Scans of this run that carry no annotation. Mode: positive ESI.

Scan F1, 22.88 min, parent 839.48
BEGIN PEAKS
649.543 -- 5.1
667.558 -- 100.0
668.502 -- 13.3
685.607 -- 2.9
821.490 -- 43.9
822.508 -- 7.4
END PEAKS

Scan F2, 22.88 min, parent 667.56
BEGIN PEAKS
329.302 -- 7.8
347.290 -- 22.5
385.341 -- 2.8
387.321 -- 29.8
611.530 -- 3.0
639.585 -- 100.0
640.641 -- 8.7
649.627 -- 2.1
END PEAKS

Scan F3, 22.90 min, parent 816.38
BEGIN PEAKS
327.304 -- 13.1
339.366 -- 41.1
533.251 -- 50.0
534.448 -- 17.8
535.727 -- 25.2
558.458 -- 14.1
559.393 -- 37.9
561.420 -- 41.5
573.535 -- 17.6
592.533 -- 12.8
603.409 -- 19.5
604.716 -- 21.6
622.700 -- 14.5
641.555 -- 34.4
643.546 -- 75.5
747.616 -- 18.5
769.680 -- 30.4
778.961 -- 18.4
785.545 -- 21.0
797.527 -- 100.0
798.573 -- 35.8
806.317 -- 15.1
END PEAKS

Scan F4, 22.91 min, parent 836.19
BEGIN PEAKS
495.456 -- 11.7
537.386 -- 23.7
538.493 -- 16.6
539.328 -- 100.0
540.424 -- 18.3
549.525 -- 8.4
551.319 -- 69.7
552.413 -- 27.0
563.540 -- 19.0
582.518 -- 17.0
658.657 -- 11.0
659.678 -- 23.5
660.613 -- 13.0
663.476 -- 22.0
664.494 -- 9.5
774.498 -- 11.2
776.484 -- 8.3
778.620 -- 12.7
816.517 -- 10.8
817.423 -- 25.3
818.364 -- 11.7
819.548 -- 7.9
END PEAKS

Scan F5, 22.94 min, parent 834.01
BEGIN PEAKS
342.373 -- 12.2
355.168 -- 9.4
536.804 -- 12.1
537.423 -- 100.0
538.443 -- 23.4
539.339 -- 36.5
549.367 -- 16.2
551.365 -- 74.8
553.315 -- 11.7
563.508 -- 12.8
620.550 -- 8.8
621.637 -- 11.2
657.578 -- 15.2
659.724 -- 17.6
734.519 -- 19.0
739.666 -- 9.6
772.569 -- 15.0
773.675 -- 11.8
789.448 -- 9.8
790.563 -- 9.7
814.639 -- 52.6
815.490 -- 34.4
END PEAKS

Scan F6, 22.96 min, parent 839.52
BEGIN PEAKS
649.514 -- 4.0
667.567 -- 100.0
668.507 -- 23.4
685.706 -- 3.0
821.501 -- 44.6
822.567 -- 10.4
END PEAKS

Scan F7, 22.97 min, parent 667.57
BEGIN PEAKS
319.233 -- 2.9
329.176 -- 10.6
347.235 -- 28.6
348.288 -- 2.9
359.326 -- 2.6
387.268 -- 38.5
388.237 -- 3.0
639.518 -- 100.0
640.611 -- 17.9
649.625 -- 2.0
END PEAKS

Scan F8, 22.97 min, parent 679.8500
BEGIN PEAKS
291.255 -- 5.6
309.207 -- 2.2
335.273 -- 2.8
535.317 -- 2.9
537.541 -- 12.8
538.525 -- 4.2
573.412 -- 2.4
617.491 -- 2.1
661.365 -- 100.0
662.370 -- 36.3
663.338 -- 5.4
END PEAKS

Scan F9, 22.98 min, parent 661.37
BEGIN PEAKS
221.105 -- 10.6
235.155 -- 19.8
247.234 -- 25.3
253.089 -- 7.3
255.184 -- 6.7
265.185 -- 9.1
279.260 -- 7.3
289.244 -- 8.9
291.262 -- 100.0
292.320 -- 6.7
309.151 -- 17.2
317.239 -- 8.9
323.260 -- 11.0
335.274 -- 32.3
343.296 -- 17.0
397.152 -- 7.4
491.262 -- 7.2
529.109 -- 9.2
535.398 -- 23.8
573.369 -- 30.7
605.333 -- 7.7
617.344 -- 37.4
END PEAKS

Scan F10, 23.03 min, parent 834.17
BEGIN PEAKS
495.490 -- 10.9
535.413 -- 10.5
537.430 -- 100.0
538.712 -- 15.8
539.404 -- 90.0
551.394 -- 91.0
561.372 -- 11.0
621.143 -- 9.6
657.718 -- 36.5
659.764 -- 26.4
699.462 -- 13.7
734.362 -- 17.5
772.577 -- 18.9
773.569 -- 17.3
774.658 -- 11.0
787.468 -- 11.0
797.283 -- 14.0
800.530 -- 16.0
801.717 -- 12.2
814.356 -- 13.0
815.349 -- 59.4
817.376 -- 9.6
END PEAKS

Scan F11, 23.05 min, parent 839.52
BEGIN PEAKS
649.578 -- 5.3
667.542 -- 100.0
668.540 -- 18.9
685.542 -- 2.9
821.415 -- 45.6
822.415 -- 6.6
END PEAKS

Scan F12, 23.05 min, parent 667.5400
BEGIN PEAKS
329.153 -- 5.7
347.229 -- 21.2
348.252 -- 2.8
385.372 -- 2.0
387.278 -- 30.9
388.298 -- 3.6
611.622 -- 4.0
639.531 -- 100.0
640.561 -- 17.8
END PEAKS

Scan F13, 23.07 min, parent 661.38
BEGIN PEAKS
219.118 -- 6.0
235.054 -- 11.5
247.160 -- 11.4
255.090 -- 13.1
265.128 -- 8.2
279.173 -- 9.7
291.285 -- 100.0
299.282 -- 9.8
309.353 -- 10.3
323.030 -- 6.3
335.228 -- 30.7
343.329 -- 5.5
361.396 -- 6.0
379.202 -- 7.5
397.169 -- 12.0
447.216 -- 5.4
469.223 -- 5.0
529.306 -- 10.7
535.336 -- 25.5
573.386 -- 26.1
617.454 -- 20.9
643.242 -- 5.3
END PEAKS

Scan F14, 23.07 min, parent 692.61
BEGIN PEAKS
235.201 -- 2.1
265.108 -- 2.7
305.239 -- 9.1
309.172 -- 3.5
349.194 -- 4.4
353.103 -- 2.6
535.300 -- 3.7
543.401 -- 2.1
549.661 -- 5.8
550.538 -- 46.5
551.554 -- 15.1
587.332 -- 4.1
631.443 -- 3.4
674.806 -- 8.2
675.408 -- 100.0
676.334 -- 18.7
END PEAKS

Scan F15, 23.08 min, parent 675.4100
BEGIN PEAKS
191.085 -- 5.7
221.074 -- 9.5
235.125 -- 8.8
237.066 -- 4.8
255.149 -- 5.8
261.299 -- 30.0
264.948 -- 17.1
279.142 -- 8.3
287.263 -- 6.9
305.290 -- 100.0
309.127 -- 12.2
323.186 -- 5.8
343.216 -- 7.9
349.155 -- 22.8
353.202 -- 13.5
393.022 -- 6.5
441.303 -- 4.9
499.316 -- 13.3
535.265 -- 26.8
587.393 -- 23.4
631.347 -- 26.0
639.921 -- 5.2
END PEAKS

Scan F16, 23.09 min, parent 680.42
BEGIN PEAKS
291.214 -- 5.8
292.280 -- 2.0
309.239 -- 2.0
335.223 -- 3.0
353.231 -- 2.1
535.328 -- 2.4
573.375 -- 2.5
617.411 -- 2.4
661.382 -- 100.0
662.389 -- 61.5
663.438 -- 15.5
END PEAKS

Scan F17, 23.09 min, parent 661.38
BEGIN PEAKS
221.122 -- 12.7
235.191 -- 20.3
247.255 -- 22.2
255.163 -- 10.6
261.178 -- 8.0
265.163 -- 25.2
279.158 -- 10.6
291.234 -- 100.0
299.067 -- 14.5
309.229 -- 14.6
317.221 -- 16.7
335.212 -- 36.7
343.234 -- 14.8
353.088 -- 13.8
379.000 -- 7.0
447.144 -- 7.3
485.225 -- 7.2
529.242 -- 10.5
535.351 -- 43.0
573.384 -- 27.6
617.308 -- 42.4
643.402 -- 7.3
END PEAKS

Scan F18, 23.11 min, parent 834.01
BEGIN PEAKS
353.132 -- 15.9
355.186 -- 13.8
537.401 -- 100.0
538.399 -- 14.6
539.385 -- 29.7
551.466 -- 69.1
561.564 -- 16.5
575.579 -- 20.7
619.510 -- 14.5
657.605 -- 29.0
658.848 -- 16.7
718.352 -- 23.0
734.653 -- 26.4
773.533 -- 22.4
775.737 -- 14.2
787.563 -- 25.9
797.749 -- 19.8
801.236 -- 32.7
814.492 -- 40.1
815.449 -- 45.9
816.522 -- 19.5
817.566 -- 30.7
END PEAKS

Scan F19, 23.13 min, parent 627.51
BEGIN PEAKS
185.070 -- 2.3
197.142 -- 3.3
199.197 -- 2.0
211.200 -- 2.5
229.267 -- 2.4
247.285 -- 2.9
289.272 -- 13.3
309.308 -- 3.1
327.319 -- 24.6
329.313 -- 2.6
344.350 -- 2.3
345.395 -- 100.0
347.172 -- 7.5
571.537 -- 4.9
609.599 -- 5.2
END PEAKS

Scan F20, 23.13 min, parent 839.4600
BEGIN PEAKS
649.597 -- 4.2
667.555 -- 100.0
668.525 -- 18.6
821.463 -- 46.1
822.480 -- 7.6
END PEAKS

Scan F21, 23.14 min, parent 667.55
BEGIN PEAKS
329.299 -- 9.6
347.210 -- 23.0
359.244 -- 4.2
385.230 -- 2.1
387.248 -- 30.8
388.411 -- 2.8
611.592 -- 4.5
639.555 -- 100.0
640.623 -- 23.1
END PEAKS

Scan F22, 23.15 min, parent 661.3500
BEGIN PEAKS
211.155 -- 5.7
221.155 -- 13.7
235.219 -- 16.3
247.183 -- 22.3
255.164 -- 10.4
265.212 -- 14.6
279.087 -- 7.9
291.292 -- 100.0
299.225 -- 14.9
309.184 -- 17.2
317.195 -- 13.3
323.207 -- 7.2
335.111 -- 39.5
343.212 -- 7.1
353.254 -- 10.7
425.357 -- 6.4
441.295 -- 7.3
529.260 -- 11.5
535.248 -- 17.5
573.347 -- 34.1
617.376 -- 26.8
643.115 -- 10.9
END PEAKS

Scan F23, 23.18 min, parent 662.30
BEGIN PEAKS
221.073 -- 14.6
235.241 -- 13.4
236.170 -- 10.6
248.282 -- 14.4
264.995 -- 13.4
279.203 -- 11.4
291.192 -- 100.0
292.289 -- 82.6
299.213 -- 17.6
309.095 -- 17.3
324.301 -- 16.5
335.147 -- 32.3
336.229 -- 41.2
344.310 -- 15.6
380.137 -- 10.5
535.199 -- 29.0
536.300 -- 52.8
551.270 -- 18.4
555.960 -- 16.3
574.449 -- 57.5
607.399 -- 51.6
618.312 -- 66.3
END PEAKS

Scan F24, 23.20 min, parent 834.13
BEGIN PEAKS
523.265 -- 13.5
537.298 -- 81.3
538.494 -- 17.6
539.451 -- 63.1
551.377 -- 72.7
561.531 -- 12.5
639.339 -- 16.6
656.763 -- 19.8
657.661 -- 41.1
659.528 -- 21.9
748.581 -- 16.4
764.904 -- 18.8
772.312 -- 17.3
773.492 -- 20.2
776.879 -- 13.9
786.226 -- 12.3
789.873 -- 12.9
797.339 -- 22.0
814.386 -- 29.3
815.542 -- 100.0
816.856 -- 26.1
824.327 -- 15.2
END PEAKS

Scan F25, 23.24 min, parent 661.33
BEGIN PEAKS
220.971 -- 16.6
235.153 -- 15.5
247.229 -- 19.0
255.115 -- 14.6
265.124 -- 10.1
273.190 -- 6.7
279.121 -- 9.1
289.335 -- 7.5
291.244 -- 100.0
299.303 -- 18.2
309.224 -- 15.4
317.301 -- 12.5
323.121 -- 12.3
335.242 -- 33.4
343.291 -- 13.4
353.149 -- 7.2
441.267 -- 7.7
529.266 -- 9.9
535.222 -- 37.3
573.312 -- 30.2
617.253 -- 36.8
643.014 -- 6.8
END PEAKS

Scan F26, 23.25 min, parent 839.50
BEGIN PEAKS
649.553 -- 4.6
667.556 -- 100.0
668.594 -- 14.6
685.686 -- 3.2
820.862 -- 4.3
821.491 -- 40.2
822.539 -- 7.1
END PEAKS

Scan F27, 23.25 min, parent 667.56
BEGIN PEAKS
319.276 -- 2.1
329.175 -- 7.9
347.324 -- 27.1
385.339 -- 2.1
387.246 -- 31.1
611.517 -- 2.9
639.549 -- 100.0
640.591 -- 16.8
649.562 -- 2.6
END PEAKS

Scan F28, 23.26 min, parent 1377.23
BEGIN PEAKS
641.230 -- 27.0
642.204 -- 66.0
643.202 -- 94.9
644.300 -- 71.8
655.589 -- 42.6
657.317 -- 35.1
920.290 -- 70.2
921.328 -- 100.0
922.411 -- 96.7
1184.842 -- 24.6
1266.449 -- 24.6
1293.104 -- 26.0
1303.380 -- 38.4
1316.260 -- 31.1
1329.276 -- 35.1
1330.736 -- 29.6
1339.111 -- 32.2
1343.520 -- 27.1
1352.885 -- 34.9
1357.070 -- 27.6
1357.730 -- 63.5
1358.751 -- 56.4
END PEAKS

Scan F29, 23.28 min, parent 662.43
BEGIN PEAKS
221.085 -- 11.9
235.243 -- 16.5
247.233 -- 21.9
248.254 -- 13.8
255.189 -- 11.9
265.135 -- 12.7
291.190 -- 80.7
292.319 -- 100.0
317.311 -- 11.9
318.323 -- 12.6
335.167 -- 26.9
336.311 -- 33.1
353.148 -- 19.8
530.385 -- 12.3
536.300 -- 24.1
551.396 -- 61.4
574.249 -- 43.9
606.893 -- 14.1
607.514 -- 91.5
617.793 -- 12.0
618.448 -- 40.4
644.285 -- 10.6
END PEAKS

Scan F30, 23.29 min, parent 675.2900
BEGIN PEAKS
221.197 -- 6.6
235.093 -- 18.1
255.176 -- 5.8
261.314 -- 46.6
265.185 -- 7.1
279.081 -- 9.2
287.314 -- 13.1
299.299 -- 13.3
303.157 -- 5.7
305.284 -- 100.0
309.071 -- 20.8
315.235 -- 11.8
323.172 -- 5.4
331.380 -- 13.0
343.273 -- 6.8
349.189 -- 49.0
353.270 -- 8.8
535.309 -- 33.5
587.469 -- 25.6
631.391 -- 32.3
649.274 -- 5.3
657.260 -- 10.8
END PEAKS

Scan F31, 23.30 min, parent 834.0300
BEGIN PEAKS
310.262 -- 14.3
537.368 -- 60.1
539.389 -- 26.1
549.351 -- 23.2
551.461 -- 40.9
554.444 -- 15.2
619.392 -- 17.0
657.709 -- 34.1
659.727 -- 19.7
694.802 -- 27.9
737.159 -- 15.0
761.491 -- 14.5
771.475 -- 15.7
773.536 -- 29.2
774.581 -- 14.5
789.637 -- 22.2
801.616 -- 26.7
814.832 -- 100.0
815.726 -- 47.1
816.546 -- 21.9
817.630 -- 26.5
824.249 -- 15.0
END PEAKS

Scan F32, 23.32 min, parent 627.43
BEGIN PEAKS
185.062 -- 2.8
197.003 -- 3.3
201.038 -- 2.2
211.125 -- 4.5
229.124 -- 2.4
247.196 -- 2.5
271.281 -- 3.9
289.278 -- 12.2
309.284 -- 3.8
327.277 -- 23.4
329.351 -- 3.1
345.327 -- 100.0
347.250 -- 6.6
553.475 -- 3.7
571.532 -- 6.9
609.455 -- 5.5
END PEAKS

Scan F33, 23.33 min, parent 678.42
BEGIN PEAKS
265.200 -- 2.1
291.307 -- 10.3
309.259 -- 2.1
335.184 -- 4.4
535.212 -- 3.6
573.419 -- 3.1
617.360 -- 3.2
661.357 -- 100.0
662.423 -- 24.7
END PEAKS

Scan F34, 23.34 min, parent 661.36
BEGIN PEAKS
220.998 -- 6.4
235.212 -- 14.8
247.211 -- 16.0
255.199 -- 10.1
261.187 -- 6.2
265.161 -- 14.0
273.261 -- 5.5
279.111 -- 7.9
289.310 -- 9.4
291.268 -- 100.0
299.259 -- 8.0
309.269 -- 16.0
317.273 -- 9.6
335.192 -- 23.0
343.385 -- 7.4
378.769 -- 5.4
441.381 -- 7.7
469.267 -- 5.8
491.424 -- 5.5
535.285 -- 27.2
573.352 -- 24.6
617.437 -- 28.2
END PEAKS

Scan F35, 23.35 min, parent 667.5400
BEGIN PEAKS
329.248 -- 8.4
347.253 -- 23.2
385.438 -- 2.3
387.281 -- 36.0
611.546 -- 2.7
639.570 -- 100.0
640.496 -- 9.4
END PEAKS

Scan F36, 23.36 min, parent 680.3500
BEGIN PEAKS
265.158 -- 2.1
291.345 -- 6.0
309.113 -- 2.8
335.211 -- 2.8
535.280 -- 2.2
573.379 -- 2.6
617.342 -- 2.7
661.377 -- 100.0
662.344 -- 44.8
663.300 -- 10.7
END PEAKS

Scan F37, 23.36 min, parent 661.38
BEGIN PEAKS
221.102 -- 9.1
235.158 -- 15.6
247.190 -- 18.2
255.144 -- 9.1
265.126 -- 13.2
279.176 -- 7.8
291.268 -- 100.0
299.154 -- 6.5
305.159 -- 5.3
309.211 -- 9.4
317.171 -- 7.9
323.131 -- 8.9
335.134 -- 31.7
343.189 -- 13.8
353.193 -- 7.0
361.318 -- 4.9
441.219 -- 7.6
529.282 -- 9.0
535.211 -- 25.5
573.231 -- 23.3
617.356 -- 32.6
643.023 -- 5.2
END PEAKS

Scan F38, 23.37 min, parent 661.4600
BEGIN PEAKS
227.239 -- 12.1
247.254 -- 17.4
265.109 -- 18.2
291.220 -- 100.0
299.040 -- 10.2
309.125 -- 12.0
317.098 -- 11.5
335.144 -- 37.1
379.178 -- 10.3
461.466 -- 10.6
519.502 -- 78.9
529.341 -- 15.3
535.277 -- 40.1
541.586 -- 22.5
573.481 -- 23.3
600.683 -- 10.7
617.349 -- 34.9
618.423 -- 11.4
642.046 -- 15.6
643.241 -- 91.5
644.510 -- 27.1
651.538 -- 10.7
END PEAKS

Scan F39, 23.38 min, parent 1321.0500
BEGIN PEAKS
627.299 -- 20.6
628.247 -- 13.0
630.361 -- 11.0
655.292 -- 57.5
656.368 -- 31.5
657.234 -- 31.0
765.931 -- 11.1
878.130 -- 13.4
978.063 -- 20.9
989.985 -- 33.7
1078.005 -- 23.6
1089.989 -- 56.1
1171.888 -- 11.6
1189.898 -- 100.0
1190.950 -- 16.5
1276.607 -- 11.0
1280.513 -- 12.8
1287.484 -- 14.8
1288.597 -- 17.1
1291.051 -- 11.6
1301.601 -- 23.1
1302.666 -- 17.1
END PEAKS

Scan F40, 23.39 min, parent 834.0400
BEGIN PEAKS
309.214 -- 21.7
537.357 -- 72.8
538.917 -- 22.6
539.605 -- 21.6
551.407 -- 43.6
552.520 -- 22.8
606.221 -- 18.5
619.490 -- 16.8
621.544 -- 17.9
657.594 -- 56.5
772.532 -- 20.0
773.580 -- 35.8
775.707 -- 17.6
789.658 -- 26.4
790.771 -- 16.2
797.370 -- 16.8
801.837 -- 20.6
814.557 -- 48.6
815.527 -- 100.0
816.999 -- 42.1
818.921 -- 21.2
832.458 -- 23.7
END PEAKS

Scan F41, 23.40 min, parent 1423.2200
BEGIN PEAKS
978.089 -- 21.7
979.012 -- 11.0
1077.957 -- 26.8
1090.180 -- 41.1
1143.256 -- 11.0
1190.031 -- 67.7
1191.033 -- 20.1
1273.217 -- 15.3
1289.846 -- 100.0
1290.947 -- 23.7
1292.046 -- 13.0
1361.323 -- 16.0
1373.349 -- 19.5
1376.147 -- 10.8
1385.255 -- 19.1
1388.711 -- 19.5
1396.946 -- 11.7
1399.545 -- 17.6
1402.746 -- 23.6
1404.007 -- 12.5
1404.633 -- 13.0
1405.306 -- 19.9
END PEAKS

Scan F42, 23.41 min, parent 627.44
BEGIN PEAKS
197.048 -- 4.2
200.931 -- 3.0
211.116 -- 2.5
229.063 -- 3.6
231.089 -- 2.1
285.351 -- 2.2
289.122 -- 10.3
301.290 -- 2.3
327.268 -- 19.9
345.357 -- 100.0
347.382 -- 6.5
551.535 -- 2.2
571.431 -- 6.7
609.565 -- 3.2
END PEAKS

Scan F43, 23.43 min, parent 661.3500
BEGIN PEAKS
221.039 -- 8.5
235.102 -- 16.0
247.281 -- 23.2
255.134 -- 10.2
265.197 -- 13.7
279.231 -- 9.4
291.163 -- 100.0
299.308 -- 13.9
309.186 -- 18.5
317.305 -- 16.0
335.221 -- 43.4
343.272 -- 7.1
353.152 -- 12.7
397.175 -- 11.4
441.383 -- 9.7
469.332 -- 7.3
491.307 -- 6.6
529.384 -- 6.6
535.355 -- 36.1
573.331 -- 33.5
617.465 -- 45.4
643.163 -- 7.2
END PEAKS

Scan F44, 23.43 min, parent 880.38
BEGIN PEAKS
341.305 -- 79.5
353.378 -- 63.1
371.207 -- 2.6
493.240 -- 8.6
567.367 -- 79.2
577.581 -- 13.9
578.732 -- 8.1
579.436 -- 52.8
580.562 -- 6.0
605.596 -- 10.3
607.747 -- 3.0
619.571 -- 100.0
637.515 -- 12.8
685.586 -- 6.1
686.590 -- 2.1
845.558 -- 18.3
861.327 -- 9.4
862.296 -- 3.2
863.426 -- 8.5
864.376 -- 2.2
871.775 -- 2.2
END PEAKS

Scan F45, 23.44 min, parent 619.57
BEGIN PEAKS
191.128 -- 54.7
203.159 -- 51.1
205.010 -- 45.2
260.736 -- 77.2
267.287 -- 62.9
277.298 -- 22.1
341.866 -- 42.8
353.418 -- 22.1
545.776 -- 42.6
563.242 -- 100.0
END PEAKS

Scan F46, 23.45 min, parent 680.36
BEGIN PEAKS
291.279 -- 6.7
292.332 -- 2.5
309.183 -- 2.4
335.254 -- 3.1
573.401 -- 2.9
617.394 -- 2.4
661.354 -- 100.0
662.343 -- 54.0
663.355 -- 14.7
END PEAKS

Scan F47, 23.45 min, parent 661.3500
BEGIN PEAKS
191.153 -- 5.9
217.117 -- 6.8
221.117 -- 12.1
235.103 -- 14.1
247.191 -- 14.7
255.038 -- 7.9
265.114 -- 13.2
279.203 -- 9.8
289.265 -- 6.5
291.279 -- 100.0
299.232 -- 13.1
309.142 -- 13.6
317.317 -- 16.0
335.192 -- 36.5
343.232 -- 9.4
379.040 -- 8.0
447.415 -- 6.4
485.373 -- 9.4
529.263 -- 7.6
535.313 -- 30.9
573.345 -- 28.9
617.375 -- 35.1
END PEAKS

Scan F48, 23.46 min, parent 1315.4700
BEGIN PEAKS
565.210 -- 35.6
625.288 -- 100.0
626.204 -- 38.2
627.408 -- 16.9
716.640 -- 72.8
717.544 -- 33.5
1041.962 -- 21.0
1159.501 -- 16.4
1174.144 -- 18.6
1174.952 -- 18.0
1254.748 -- 17.8
1255.734 -- 21.8
1267.505 -- 29.5
1268.258 -- 18.8
1275.395 -- 16.1
1279.467 -- 23.3
1280.290 -- 16.1
1282.302 -- 19.6
1283.394 -- 31.7
1295.586 -- 40.4
1296.783 -- 31.9
1297.640 -- 28.8
END PEAKS

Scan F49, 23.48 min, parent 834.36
BEGIN PEAKS
533.387 -- 20.4
535.410 -- 16.2
537.390 -- 51.2
539.421 -- 69.6
547.662 -- 13.5
551.416 -- 64.9
561.317 -- 29.1
591.410 -- 19.6
639.086 -- 22.1
657.570 -- 100.0
658.916 -- 33.5
713.421 -- 12.3
745.818 -- 10.9
755.189 -- 13.0
772.308 -- 17.6
773.613 -- 22.4
787.494 -- 25.4
789.779 -- 14.1
814.984 -- 64.2
815.634 -- 68.4
817.018 -- 43.9
818.953 -- 15.1
END PEAKS

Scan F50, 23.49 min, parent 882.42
BEGIN PEAKS
341.341 -- 100.0
342.359 -- 22.6
353.320 -- 82.4
354.341 -- 18.6
359.191 -- 2.6
371.304 -- 2.7
493.246 -- 8.5
567.308 -- 84.4
568.317 -- 30.2
569.357 -- 6.9
579.355 -- 45.8
580.351 -- 15.8
581.443 -- 5.5
619.612 -- 80.9
620.578 -- 41.9
621.576 -- 9.1
637.527 -- 13.8
638.578 -- 3.4
845.471 -- 16.2
846.514 -- 12.9
863.357 -- 8.5
864.516 -- 2.7
END PEAKS

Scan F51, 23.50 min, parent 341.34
BEGIN PEAKS
95.019 -- 20.9
103.011 -- 3.2
107.091 -- 2.7
109.041 -- 68.0
110.040 -- 3.4
111.037 -- 20.5
112.145 -- 5.0
121.029 -- 6.1
123.064 -- 27.9
125.035 -- 9.5
135.008 -- 3.8
136.968 -- 19.3
138.078 -- 4.9
150.980 -- 5.4
159.160 -- 10.2
177.152 -- 5.0
187.092 -- 6.7
247.232 -- 5.1
248.260 -- 5.4
265.313 -- 3.9
267.027 -- 12.1
285.234 -- 100.0
END PEAKS

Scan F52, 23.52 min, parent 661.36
BEGIN PEAKS
191.231 -- 6.7
221.143 -- 14.1
235.016 -- 9.9
247.238 -- 24.7
255.121 -- 9.5
265.122 -- 15.1
279.117 -- 8.6
289.346 -- 8.9
291.287 -- 100.0
299.163 -- 15.9
305.197 -- 8.4
309.105 -- 8.8
317.347 -- 10.3
323.240 -- 13.4
335.251 -- 38.3
343.284 -- 7.6
353.114 -- 8.9
529.319 -- 12.4
535.296 -- 34.9
573.361 -- 28.4
617.351 -- 27.0
643.110 -- 6.9
END PEAKS

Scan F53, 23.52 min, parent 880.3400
BEGIN PEAKS
279.149 -- 2.1
341.345 -- 77.5
353.327 -- 60.6
371.350 -- 2.9
493.319 -- 7.6
567.324 -- 80.8
577.584 -- 2.3
579.320 -- 45.7
605.633 -- 2.2
619.576 -- 100.0
637.395 -- 11.1
685.505 -- 2.0
844.959 -- 2.8
845.631 -- 18.6
863.509 -- 5.9
END PEAKS

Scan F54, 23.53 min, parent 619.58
BEGIN PEAKS
177.214 -- 4.3
185.201 -- 4.5
191.170 -- 9.4
233.152 -- 3.1
261.300 -- 20.1
263.223 -- 2.7
265.329 -- 8.1
267.069 -- 26.5
277.115 -- 3.7
279.296 -- 100.0
293.337 -- 10.6
299.359 -- 2.9
321.327 -- 3.3
341.375 -- 55.1
397.892 -- 3.2
419.744 -- 2.1
527.476 -- 13.9
545.745 -- 11.6
563.480 -- 3.7
END PEAKS

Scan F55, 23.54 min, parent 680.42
BEGIN PEAKS
291.253 -- 6.1
292.332 -- 4.0
309.155 -- 2.4
335.195 -- 3.7
336.252 -- 2.3
535.254 -- 2.6
536.262 -- 2.9
573.409 -- 2.2
574.289 -- 2.3
617.325 -- 2.6
618.336 -- 2.5
661.384 -- 73.3
662.403 -- 100.0
663.367 -- 28.6
END PEAKS

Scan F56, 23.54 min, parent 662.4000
BEGIN PEAKS
221.175 -- 11.2
235.098 -- 13.4
247.263 -- 19.7
255.183 -- 19.7
265.158 -- 12.7
279.164 -- 9.4
291.250 -- 100.0
292.314 -- 33.1
299.252 -- 12.1
309.120 -- 16.1
317.242 -- 15.6
335.139 -- 42.8
343.286 -- 12.3
353.124 -- 12.0
447.216 -- 9.1
529.383 -- 13.4
535.258 -- 30.5
536.284 -- 12.8
573.306 -- 29.0
574.375 -- 14.1
617.298 -- 37.0
618.375 -- 17.5
END PEAKS

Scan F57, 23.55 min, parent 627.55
BEGIN PEAKS
187.005 -- 3.3
201.142 -- 3.7
213.251 -- 8.1
245.308 -- 4.5
255.095 -- 3.6
264.896 -- 3.3
271.132 -- 4.1
285.112 -- 4.2
289.134 -- 4.6
299.076 -- 4.1
319.216 -- 3.4
327.179 -- 26.9
328.289 -- 6.6
339.386 -- 5.3
344.312 -- 14.5
345.338 -- 100.0
347.397 -- 4.4
444.797 -- 4.6
455.697 -- 3.5
473.417 -- 4.7
571.404 -- 8.4
591.479 -- 6.3
END PEAKS

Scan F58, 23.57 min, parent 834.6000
BEGIN PEAKS
537.323 -- 65.9
538.466 -- 18.1
539.426 -- 81.3
551.395 -- 92.7
639.215 -- 15.2
647.415 -- 15.5
648.328 -- 15.9
657.385 -- 100.0
659.662 -- 38.0
699.142 -- 22.5
737.295 -- 20.6
771.794 -- 13.2
773.588 -- 49.1
774.695 -- 12.8
775.714 -- 13.0
787.062 -- 13.8
788.844 -- 15.9
789.740 -- 22.1
790.656 -- 22.4
815.502 -- 52.5
816.544 -- 43.4
817.395 -- 35.4
END PEAKS

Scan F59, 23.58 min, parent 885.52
BEGIN PEAKS
341.333 -- 3.7
342.298 -- 3.3
353.277 -- 3.0
354.336 -- 2.5
393.422 -- 5.2
569.327 -- 2.5
570.369 -- 4.6
581.319 -- 2.2
582.364 -- 2.3
601.267 -- 4.2
607.297 -- 10.6
619.342 -- 14.8
620.506 -- 5.8
621.603 -- 2.6
659.577 -- 100.0
660.634 -- 23.8
END PEAKS

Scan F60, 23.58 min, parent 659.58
BEGIN PEAKS
261.246 -- 3.2
285.252 -- 2.4
319.331 -- 40.0
341.322 -- 59.4
342.112 -- 2.1
363.195 -- 52.4
364.437 -- 9.0
375.339 -- 100.0
376.450 -- 8.6
END PEAKS

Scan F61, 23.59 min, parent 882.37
BEGIN PEAKS
341.380 -- 100.0
342.314 -- 21.5
353.325 -- 73.4
354.346 -- 15.9
371.058 -- 3.7
493.243 -- 8.3
567.307 -- 87.3
568.354 -- 26.4
569.440 -- 6.5
579.339 -- 41.3
580.345 -- 12.8
581.437 -- 3.1
619.541 -- 79.9
620.584 -- 33.0
621.725 -- 8.0
637.488 -- 12.9
638.676 -- 4.9
845.515 -- 19.7
846.624 -- 8.2
847.696 -- 3.8
863.386 -- 6.9
864.397 -- 4.2
END PEAKS

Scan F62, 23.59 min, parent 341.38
BEGIN PEAKS
95.034 -- 37.8
96.023 -- 4.4
96.946 -- 24.0
109.008 -- 17.0
110.003 -- 5.3
111.063 -- 17.6
123.069 -- 20.4
137.048 -- 13.1
149.051 -- 6.1
150.948 -- 6.1
152.993 -- 5.7
159.150 -- 6.8
163.152 -- 3.9
165.185 -- 5.1
174.189 -- 3.5
177.088 -- 7.1
229.192 -- 3.7
230.285 -- 3.9
249.227 -- 5.6
267.292 -- 5.3
285.239 -- 100.0
286.271 -- 23.4
END PEAKS

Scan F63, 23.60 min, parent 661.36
BEGIN PEAKS
209.178 -- 6.5
221.145 -- 11.7
235.051 -- 11.7
247.263 -- 16.7
255.190 -- 10.0
265.163 -- 13.4
279.016 -- 8.8
289.270 -- 10.8
291.229 -- 100.0
299.265 -- 12.3
309.179 -- 18.6
317.215 -- 12.7
335.285 -- 40.8
359.081 -- 7.7
378.974 -- 8.8
403.336 -- 6.1
441.215 -- 6.5
447.323 -- 7.7
529.437 -- 7.8
535.232 -- 30.4
573.367 -- 44.8
617.270 -- 41.6
END PEAKS

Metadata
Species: Prochlorococcus marinus
Acquired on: LTQ XL
Preparation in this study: Total lipid extract of culture; LTQ XL mass spectrometry, positive ion mode.
Study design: Total lipid extract of a Prochlorococcus marinus MIT 9215 culture profiled for intact polar lipids in positive ion mode. Single run, no comparison groups.
Method: LTQ XL, positive mode
Material: culture cells
Strain: MIT 9215
Extract: total lipid extract
Title: Prochlorococcus marinus str. MIT 9215 TLE positive mode
